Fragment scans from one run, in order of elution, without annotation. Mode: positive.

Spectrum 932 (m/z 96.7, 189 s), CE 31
BIG PEAKS, over 30%: [79.1, 69.1, 55.2]
MID-SIZE PEAKS, 10 to 30%: [68.3]
SMALL PEAKS, up to 10%: [67.1]

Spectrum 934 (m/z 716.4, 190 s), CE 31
BIG PEAKS, over 30%: [670.0, 570.5, 606.0, 521.0, 702.1, 664.0, 610.1, 651.0]
MID-SIZE PEAKS, 10 to 30%: [597.2, 559.3, 634.9, 561.5, 601.8, 556.3, 663.1, 596.0, 671.3, 512.2, 707.8, 699.7, 556.9, 547.8, 571.4, 703.8, 702.8]
SMALL PEAKS, up to 10%: [651.8, 675.7, 611.0]

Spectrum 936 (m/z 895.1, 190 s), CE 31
BIG PEAKS, over 30%: [838.8, 838.1, 813.2]
MID-SIZE PEAKS, 10 to 30%: [829.2, 881.8, 878.5, 846.4, 877.4, 845.4, 763.6, 521.0, 663.6, 839.8, 879.6, 790.2, 860.6]
SMALL PEAKS, up to 10%: [744.8, 804.8, 830.2, 884.3, 807.3, 745.7, 725.2, 785.0, 856.4, 789.4, 669.8, 801.8]

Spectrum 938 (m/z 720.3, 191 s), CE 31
BIG PEAKS, over 30%: [670.2, 705.3, 513.5, 662.2]
MID-SIZE PEAKS, 10 to 30%: [559.2, 478.1, 662.9, 624.4, 577.3, 550.4, 665.6, 560.3, 514.2, 669.4, 708.4, 706.4, 556.6, 648.2, 630.3, 605.4]
SMALL PEAKS, up to 10%: [699.5, 315.2, 460.0, 656.6, 704.7, 700.2, 278.1, 479.2]

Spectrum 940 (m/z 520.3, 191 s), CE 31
BIG PEAKS, over 30%: [503.2]

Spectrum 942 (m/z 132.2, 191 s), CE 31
BIG PEAKS, over 30%: [86.1]

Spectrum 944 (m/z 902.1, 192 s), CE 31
BIG PEAKS, over 30%: [852.3, 853.3]
MID-SIZE PEAKS, 10 to 30%: [822.3, 888.9, 878.5, 867.6, 798.9, 843.6, 877.5]
SMALL PEAKS, up to 10%: [605.5, 855.4, 775.9, 843.0, 763.4, 520.9, 717.2, 830.3, 887.1, 568.6, 817.0, 754.3, 823.1, 854.4, 814.3, 774.8, 512.1, 873.2, 679.5]

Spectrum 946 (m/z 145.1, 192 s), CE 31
BIG PEAKS, over 30%: [85.1, 127.0]
SMALL PEAKS, up to 10%: [86.1, 103.1, 89.2, 99.1]

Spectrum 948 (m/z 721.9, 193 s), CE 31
BIG PEAKS, over 30%: [679.5, 570.6, 711.6, 617.2, 520.8, 641.9, 568.6, 660.4]
MID-SIZE PEAKS, 10 to 30%: [663.5, 605.7, 611.4, 705.6, 521.6, 597.1, 556.3, 606.4, 612.6, 706.8, 561.3, 562.0, 512.0, 569.9, 664.4, 571.4, 507.0, 678.9, 661.2, 547.6]

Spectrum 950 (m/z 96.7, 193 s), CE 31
BIG PEAKS, over 30%: [69.0, 79.1, 55.1]

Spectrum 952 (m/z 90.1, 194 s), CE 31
BIG PEAKS, over 30%: [72.1, 61.8]
MID-SIZE PEAKS, 10 to 30%: [60.8]
SMALL PEAKS, up to 10%: [73.2, 59.2, 57.2]

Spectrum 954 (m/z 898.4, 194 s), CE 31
BIG PEAKS, over 30%: [845.7, 845.0]
MID-SIZE PEAKS, 10 to 30%: [817.8, 878.6, 836.2, 877.6, 850.9, 859.5, 749.8, 864.6, 732.2]
SMALL PEAKS, up to 10%: [846.8, 776.6, 885.3, 793.8, 563.3, 794.5, 712.6, 869.6, 812.3, 520.8, 860.7, 813.4, 570.5, 814.2, 763.4, 863.7, 663.4]

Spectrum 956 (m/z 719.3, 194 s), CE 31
BIG PEAKS, over 30%: [674.6, 606.0, 706.9, 570.2, 571.0, 520.8, 675.4, 655.6, 564.0, 597.0, 561.9, 707.9, 663.5, 556.5]
MID-SIZE PEAKS, 10 to 30%: [638.4, 521.5, 512.1, 613.4, 608.9, 607.0, 633.8, 656.4, 561.3, 664.4, 563.0, 614.1, 679.6, 708.9]

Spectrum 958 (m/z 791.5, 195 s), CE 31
BIG PEAKS, over 30%: [559.4, 708.1, 707.4, 777.6, 751.0, 745.1, 724.4, 670.0, 706.4]
MID-SIZE PEAKS, 10 to 30%: [625.3, 725.4, 728.7, 778.5, 729.4, 608.3, 607.3, 596.2, 774.0, 751.8, 597.0, 606.5, 702.2, 650.9, 689.3, 762.4, 590.3, 763.5, 709.0]

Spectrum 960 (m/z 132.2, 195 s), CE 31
BIG PEAKS, over 30%: [86.1]

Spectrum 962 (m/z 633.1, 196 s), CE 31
BIG PEAKS, over 30%: [602.0, 605.9, 559.3, 607.2, 609.9, 596.3, 588.1, 610.5, 592.4]
MID-SIZE PEAKS, 10 to 30%: [531.4, 559.9, 608.3, 601.3, 622.2, 526.9, 488.4, 583.5, 362.7, 563.5]
SMALL PEAKS, up to 10%: [605.3, 447.2, 554.6, 580.2, 419.8, 590.3, 430.2, 319.2, 597.2]

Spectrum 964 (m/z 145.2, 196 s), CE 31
BIG PEAKS, over 30%: [85.1, 127.1]
SMALL PEAKS, up to 10%: [86.1, 103.1, 99.2]

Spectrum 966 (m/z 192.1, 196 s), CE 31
BIG PEAKS, over 30%: [150.0, 137.1, 123.2, 192.1]
MID-SIZE PEAKS, 10 to 30%: [151.1, 165.0, 163.1]
SMALL PEAKS, up to 10%: [147.2, 133.0, 146.1, 132.2, 122.4, 174.1, 138.2, 164.0, 175.2, 173.3, 124.1, 160.0, 148.3]

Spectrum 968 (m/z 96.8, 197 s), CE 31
BIG PEAKS, over 30%: [69.1, 55.1, 97.0, 79.1]
MID-SIZE PEAKS, 10 to 30%: [68.2]
SMALL PEAKS, up to 10%: [67.0, 57.0]

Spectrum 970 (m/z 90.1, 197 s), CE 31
BIG PEAKS, over 30%: [72.1, 62.0]
MID-SIZE PEAKS, 10 to 30%: [61.1]
SMALL PEAKS, up to 10%: [73.1, 57.1]

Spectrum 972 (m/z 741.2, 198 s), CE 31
BIG PEAKS, over 30%: [673.6, 668.7, 682.4, 677.3, 683.0, 624.0, 632.8]
MID-SIZE PEAKS, 10 to 30%: [515.3, 660.6, 687.3, 633.6, 548.2, 619.5, 723.1, 669.4, 618.8, 678.3, 732.0, 674.5, 659.6, 651.3, 435.2]
SMALL PEAKS, up to 10%: [717.8, 664.9, 516.4, 610.0, 549.2, 611.3]

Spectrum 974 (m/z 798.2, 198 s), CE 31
BIG PEAKS, over 30%: [568.7, 760.2, 717.5, 605.5, 761.2, 706.4, 736.0, 679.5, 784.6]
MID-SIZE PEAKS, 10 to 30%: [754.5, 608.2, 724.3, 611.2, 607.2, 707.3, 778.2, 777.4, 725.2, 762.3, 625.4, 786.8, 711.3, 606.4, 569.5, 716.7, 689.3, 785.4, 712.3]

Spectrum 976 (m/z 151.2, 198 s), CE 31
BIG PEAKS, over 30%: [123.1, 124.1]
SMALL PEAKS, up to 10%: [107.1, 122.3, 133.0]

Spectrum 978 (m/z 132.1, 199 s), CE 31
BIG PEAKS, over 30%: [86.1]

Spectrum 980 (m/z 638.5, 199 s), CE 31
BIG PEAKS, over 30%: [612.9, 611.3, 568.7, 605.6, 617.1, 595.1, 599.4]
MID-SIZE PEAKS, 10 to 30%: [625.2, 538.4, 608.4, 607.5, 627.8, 570.8, 606.8]
SMALL PEAKS, up to 10%: [362.6, 493.3, 626.2, 529.3, 316.2, 590.6, 566.2, 622.6, 620.4, 426.8, 621.5, 571.6, 569.6, 610.7]

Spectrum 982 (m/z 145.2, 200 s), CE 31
BIG PEAKS, over 30%: [85.1, 127.1]
SMALL PEAKS, up to 10%: [86.1, 103.2, 99.1]

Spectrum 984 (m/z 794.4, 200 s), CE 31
BIG PEAKS, over 30%: [564.0, 712.8, 755.7, 706.4, 707.3, 600.8, 781.3, 749.8, 607.2, 732.2, 625.2]
MID-SIZE PEAKS, 10 to 30%: [724.3, 674.5, 734.7, 608.2, 777.3, 782.4, 689.1, 732.9, 708.2, 543.1, 760.3, 728.5, 750.5, 557.8, 606.1, 778.5, 559.0]

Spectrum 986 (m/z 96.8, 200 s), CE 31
BIG PEAKS, over 30%: [79.1, 69.1]
MID-SIZE PEAKS, 10 to 30%: [68.1, 97.1, 55.3]
SMALL PEAKS, up to 10%: [57.2, 67.0]

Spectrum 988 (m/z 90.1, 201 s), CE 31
BIG PEAKS, over 30%: [72.1, 62.1, 61.2]
SMALL PEAKS, up to 10%: [73.2, 90.1, 58.2]

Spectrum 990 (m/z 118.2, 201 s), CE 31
BIG PEAKS, over 30%: [72.1]

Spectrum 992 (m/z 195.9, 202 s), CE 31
BIG PEAKS, over 30%: [163.9]
SMALL PEAKS, up to 10%: [178.1, 177.0, 154.1, 137.2, 153.1, 151.1, 179.2, 167.2, 149.1]

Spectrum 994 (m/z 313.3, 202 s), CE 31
BIG PEAKS, over 30%: [304.6, 296.2]
SMALL PEAKS, up to 10%: [204.9, 149.2]

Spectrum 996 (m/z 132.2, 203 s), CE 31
BIG PEAKS, over 30%: [86.1]

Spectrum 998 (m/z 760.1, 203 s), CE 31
BIG PEAKS, over 30%: [593.9, 583.4, 701.3, 702.0, 387.2, 594.6, 742.6, 649.1, 657.9, 658.6]
MID-SIZE PEAKS, 10 to 30%: [584.4, 696.3, 330.3, 751.1, 686.3, 737.2, 270.2, 604.4, 741.8, 369.2, 388.2, 333.1, 692.9, 697.5, 649.9]
SMALL PEAKS, up to 10%: [710.5, 558.4, 643.9]

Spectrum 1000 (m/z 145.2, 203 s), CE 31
BIG PEAKS, over 30%: [85.1, 127.0]
SMALL PEAKS, up to 10%: [86.1, 103.1, 99.1]

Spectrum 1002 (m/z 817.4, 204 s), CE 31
BIG PEAKS, over 30%: [583.3, 758.3, 759.0, 319.1, 387.2, 800.1, 799.4, 658.1, 447.2]
MID-SIZE PEAKS, 10 to 30%: [594.1, 760.0, 649.1, 696.4, 584.4, 672.5, 320.3, 791.0, 429.3, 302.1, 388.4, 732.1, 330.3, 731.4, 783.4, 624.0, 270.1, 369.2]
SMALL PEAKS, up to 10%: [701.0]

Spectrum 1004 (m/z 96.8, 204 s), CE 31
BIG PEAKS, over 30%: [69.1, 79.0]
MID-SIZE PEAKS, 10 to 30%: [55.2, 68.4]
SMALL PEAKS, up to 10%: [81.2, 56.1]

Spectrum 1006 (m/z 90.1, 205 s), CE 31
BIG PEAKS, over 30%: [72.1, 61.8]
MID-SIZE PEAKS, 10 to 30%: [61.1]
SMALL PEAKS, up to 10%: [73.1, 90.0, 58.3]

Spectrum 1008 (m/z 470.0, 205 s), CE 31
BIG PEAKS, over 30%: [396.1, 452.1]
MID-SIZE PEAKS, 10 to 30%: [397.2, 423.2, 451.2]
SMALL PEAKS, up to 10%: [425.1, 426.3, 398.1, 453.2, 441.4, 424.2, 382.3, 438.2, 411.3, 461.1, 455.0, 442.4, 440.6, 409.4, 439.5, 459.9, 410.4, 433.6, 339.1, 384.4, 407.8, 427.3, 369.3]

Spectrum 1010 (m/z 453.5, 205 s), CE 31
BIG PEAKS, over 30%: [435.4, 436.4]
MID-SIZE PEAKS, 10 to 30%: [209.1]
SMALL PEAKS, up to 10%: [336.3, 226.2, 210.2]

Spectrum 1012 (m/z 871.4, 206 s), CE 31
BIG PEAKS, over 30%: [518.1, 825.0, 824.3, 820.3, 846.6]
MID-SIZE PEAKS, 10 to 30%: [750.3, 708.5, 801.4, 684.9, 753.7, 645.7, 850.4, 783.9, 665.6, 595.4, 851.2, 838.4, 679.2, 816.4, 495.1, 839.3, 821.1, 799.5, 644.8, 693.9, 701.4, 844.5, 664.8]

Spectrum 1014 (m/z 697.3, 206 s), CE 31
BIG PEAKS, over 30%: [660.0]
MID-SIZE PEAKS, 10 to 30%: [666.2, 665.4, 595.6]
SMALL PEAKS, up to 10%: [656.7, 518.0, 645.0, 636.5, 671.2, 513.2, 685.2, 670.2, 645.7, 627.9, 414.1, 552.0, 495.3, 677.4, 268.2, 522.9, 678.4, 608.6, 664.5, 594.5, 445.1, 662.0, 396.3, 228.0]

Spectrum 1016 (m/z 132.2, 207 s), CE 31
BIG PEAKS, over 30%: [86.1]

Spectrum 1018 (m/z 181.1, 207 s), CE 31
BIG PEAKS, over 30%: [134.1, 133.1, 135.1]
SMALL PEAKS, up to 10%: [136.2, 162.0, 163.1]

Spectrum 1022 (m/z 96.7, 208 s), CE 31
BIG PEAKS, over 30%: [69.1, 79.2, 55.2]

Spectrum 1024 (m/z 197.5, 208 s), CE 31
BIG PEAKS, over 30%: [124.1, 181.2, 180.1]
MID-SIZE PEAKS, 10 to 30%: [168.1, 179.2, 165.2, 166.2]
SMALL PEAKS, up to 10%: [152.3, 170.2, 164.3, 154.2, 119.2, 150.1, 163.1, 138.2, 155.1, 153.0, 169.3, 156.1]

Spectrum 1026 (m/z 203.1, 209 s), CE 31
BIG PEAKS, over 30%: [159.2]
MID-SIZE PEAKS, 10 to 30%: [156.1, 185.2, 160.2, 184.2, 144.3]
SMALL PEAKS, up to 10%: [158.0, 175.1, 142.1, 157.0, 167.1, 131.1, 93.1, 186.2, 67.2, 139.2, 114.0, 140.2, 132.1, 161.2, 168.2, 124.2]

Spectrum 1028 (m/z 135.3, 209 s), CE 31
BIG PEAKS, over 30%: [89.1]
MID-SIZE PEAKS, 10 to 30%: [135.1]
SMALL PEAKS, up to 10%: [107.0]

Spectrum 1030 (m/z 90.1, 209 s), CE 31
BIG PEAKS, over 30%: [72.0, 62.1, 61.2]
SMALL PEAKS, up to 10%: [73.2, 90.2]

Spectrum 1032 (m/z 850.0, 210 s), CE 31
BIG PEAKS, over 30%: [785.2, 752.0, 832.3, 809.5]
MID-SIZE PEAKS, 10 to 30%: [775.6, 631.8, 776.3, 837.4, 723.7, 805.9, 759.7, 752.7, 779.6, 742.9, 778.9, 787.7, 782.3]
SMALL PEAKS, up to 10%: [786.5, 815.2, 784.1, 833.4, 763.9, 660.2, 745.9, 834.2, 773.1, 769.6, 747.0]

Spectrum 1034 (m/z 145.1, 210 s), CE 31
BIG PEAKS, over 30%: [85.1, 127.1]
SMALL PEAKS, up to 10%: [86.1, 103.2, 99.1]

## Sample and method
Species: Rattus norvegicus
Instrument: Thermo Q Exactive Orbitrap
Sample: method: positive mode, reversed phase C18-PFP; material: brain tissue; chromatography: Reversed phase; ACE Excel 2 C18-PFP (100 x 2.1mm, 2um)
Study: Cocaine administration and withdrawal
Repository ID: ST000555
